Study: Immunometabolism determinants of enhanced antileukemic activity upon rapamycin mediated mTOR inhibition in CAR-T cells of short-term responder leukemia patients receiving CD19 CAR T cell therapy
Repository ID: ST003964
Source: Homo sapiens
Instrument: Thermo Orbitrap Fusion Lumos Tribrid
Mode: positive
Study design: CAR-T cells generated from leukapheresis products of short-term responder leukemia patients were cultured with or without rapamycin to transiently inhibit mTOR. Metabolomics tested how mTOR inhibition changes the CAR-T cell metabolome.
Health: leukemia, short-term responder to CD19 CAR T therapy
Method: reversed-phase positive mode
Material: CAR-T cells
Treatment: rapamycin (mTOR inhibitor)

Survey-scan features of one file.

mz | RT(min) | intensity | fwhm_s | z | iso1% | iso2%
884.163 | 1.04 | 1.7e6 | 5 | - | - | -
975.147 | 1.04 | 1.7e6 | 5 | - | - | -
1043.134 | 1.04 | 1.6e6 | 5 | - | - | -
1156.779 | 1.04 | 1.1e6 | 5 | - | - | -
1292.085 | 1.04 | 1.0e6 | 4 | - | - | -
1207.430 | 1.04 | 1.0e6 | 4 | - | - | -
1134.118 | 1.04 | 9.3e5 | 5 | - | - | -
1357.730 | 1.04 | 8.5e5 | 5 | - | - | -
1479.379 | 1.04 | 7.5e5 | 3 | - | - | -
1202.104 | 1.04 | 7.3e5 | 3 | - | - | -
731.843 | 1.04 | 6.6e5 | 4 | - | - | -
1048.460 | 1.05 | 1.6e6 | 6 | - | - | -
1297.410 | 1.05 | 1.5e6 | 4 | - | - | -
1207.095 | 1.05 | 1.4e6 | 5 | - | - | -
1066.130 | 1.05 | 1.3e6 | 5 | - | - | -
1111.122 | 1.05 | 1.2e6 | 6 | - | - | -
866.824 | 1.05 | 6.9e5 | 3 | - | - | -
704.368 | 1.05 | 5.8e5 | 4 | - | - | -
1281.257 | 1.06 | 2.0e6 | 5 | - | - | -
1116.446 | 1.06 | 2.0e6 | 4 | - | - | -
1229.753 | 1.06 | 2.0e6 | 5 | - | - | -
1450.722 | 1.06 | 1.8e6 | 5 | - | - | -
1201.435 | 1.06 | 1.7e6 | 5 | - | - | -
1088.459 | 1.06 | 1.7e6 | 5 | - | - | -
1370.722 | 1.06 | 1.4e6 | 4 | - | - | -
1184.766 | 1.06 | 1.3e6 | 5 | - | - | -
1342.735 | 1.06 | 1.3e6 | 6 | - | - | -
1031.456 | 1.06 | 1.3e6 | 5 | - | - | -
1252.085 | 1.06 | 1.2e6 | 5 | - | - | -
1337.410 | 1.06 | 1.2e6 | 3 | - | - | -
907.160 | 1.06 | 1.0e6 | 5 | - | - | -
998.144 | 1.06 | 1.0e6 | 5 | - | - | -
1365.397 | 1.06 | 9.8e5 | 5 | - | - | -
1360.073 | 1.06 | 8.6e5 | 5 | - | - | -
209.078 | 1.06 | 8.4e5 | 10 | - | - | -
1275.416 | 1.06 | 7.0e5 | 3 | - | - | -
235.057 | 1.06 | 6.4e5 | 4 | - | - | -
1008.124 | 1.07 | 2.0e6 | 5 | - | - | -
1156.111 | 1.07 | 2.0e6 | 6 | - | - | -
1274.748 | 1.07 | 1.9e6 | 4 | - | - | -
